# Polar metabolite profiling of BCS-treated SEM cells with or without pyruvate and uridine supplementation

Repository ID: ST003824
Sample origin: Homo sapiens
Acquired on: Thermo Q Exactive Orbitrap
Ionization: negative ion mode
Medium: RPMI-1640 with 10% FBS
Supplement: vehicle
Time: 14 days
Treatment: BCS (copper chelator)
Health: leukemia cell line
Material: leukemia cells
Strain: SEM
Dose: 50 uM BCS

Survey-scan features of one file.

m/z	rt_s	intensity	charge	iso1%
395.051	233	9.6e5	-	-
261.958	234	7.5e5	-	-
154.996	234	6.6e5	-	-
230.946	235	1.3e6	-	-
824.911	235	1.2e6	-	-
293.967	235	1.1e6	-	-
618.958	235	8.4e5	-	-
189.979	235	6.3e5	-	-
241.974	235	6.2e5	-	-
197.481	235	5.3e5	-	-
153.988	237	1.3e6	-	-
257.929	237	4.8e5	-	-
139.029	237	4.8e5	-	-
87.996	238	1.1e6	-	-
141.955	238	6.2e5	-	-
275.013	238	4.4e5	-	-
258.017	239	1.2e6	-	-
262.983	239	1.1e6	-	-
189.992	240	9.3e5	-	-
184.023	240	9.3e5	-	-
199.991	240	6.8e5	-	-
306.843	241	5.2e5	-	-
138.991	241	1.3e6	-	-
154.994	241	1.0e6	-	-
229.998	241	9.8e5	-	-
212.017	242	1.3e6	-	-
257.937	242	8.9e5	-	-
257.865	245	9.7e5	-	-
188.984	245	1.2e6	-	-
150.002	245	1.2e6	-	-
241.974	245	9.4e5	-	-
202.013	247	9.3e5	-	-
824.912	250	1.1e6	-	-
214.995	250	1.1e6	-	-
91.022	250	1.0e6	-	-
263.972	250	6.9e5	-	-
395.051	251	1.1e6	-	-
307.126	251	7.2e5	-	-
88.106	253	9.6e5	-	-
176.984	253	8.6e5	-	-
310.977	253	7.3e5	-	-
246.985	253	6.8e5	-	-
175.485	256	1.3e6	-	-
151.994	256	1.3e6	-	-
352.981	256	1.2e6	-	-
188.984	257	1.1e6	-	-
147.020	257	1.0e6	-	-
184.023	257	1.0e6	-	-
200.013	260	1.3e6	-	-
94.980	260	1.1e6	-	-
197.977	260	8.9e5	-	-
278.983	260	8.8e5	-	-
263.972	260	6.7e5	-	-
88.106	263	1.1e6	-	-
170.991	263	9.6e5	-	-
259.949	264	5.3e5	-	-
305.978	264	1.1e6	-	-
139.029	264	8.7e5	-	-
88.106	264	8.7e5	-	-
353.975	266	1.2e6	-	-
141.985	266	1.1e6	-	-
214.995	266	1.1e6	-	-
189.979	267	1.1e6	-	-
307.015	270	1.0e6	-	-
306.843	270	6.2e5	-	-
303.957	271	6.7e5	-	-
350.953	271	6.3e5	-	-
291.957	273	6.8e5	-	-
129.019	273	1.3e6	-	-
167.988	273	1.0e6	-	-
139.029	275	1.1e6	-	-
307.127	275	8.7e5	-	-
138.942	276	1.2e6	-	-
335.016	276	1.1e6	-	-
198.986	276	1.1e6	-	-
306.843	276	1.0e6	-	-
263.973	276	9.9e5	-	-
88.106	278	1.1e6	-	-
395.758	279	8.4e5	-	-
153.988	279	1.1e6	-	-
307.015	282	1.2e6	-	-
260.013	282	8.9e5	-	-
229.998	282	1.3e6	-	-
258.033	282	1.1e6	-	-
244.007	282	9.4e5	-	-
175.485	283	1.2e6	-	-
189.979	283	1.2e6	-	-
167.988	285	1.2e6	-	-
259.949	288	5.3e5	-	-
215.987	288	1.0e6	-	-
307.127	289	8.1e5	-	-
260.013	291	9.9e5	-	-
353.974	291	1.3e6	-	-
241.974	291	1.1e6	-	-
151.993	294	1.2e6	-	-
156.001	297	1.1e6	-	-
306.842	297	9.2e5	-	-
126.968	298	1.0e6	-	-
243.988	301	1.1e6	-	-
228.008	301	1.0e6	-	-
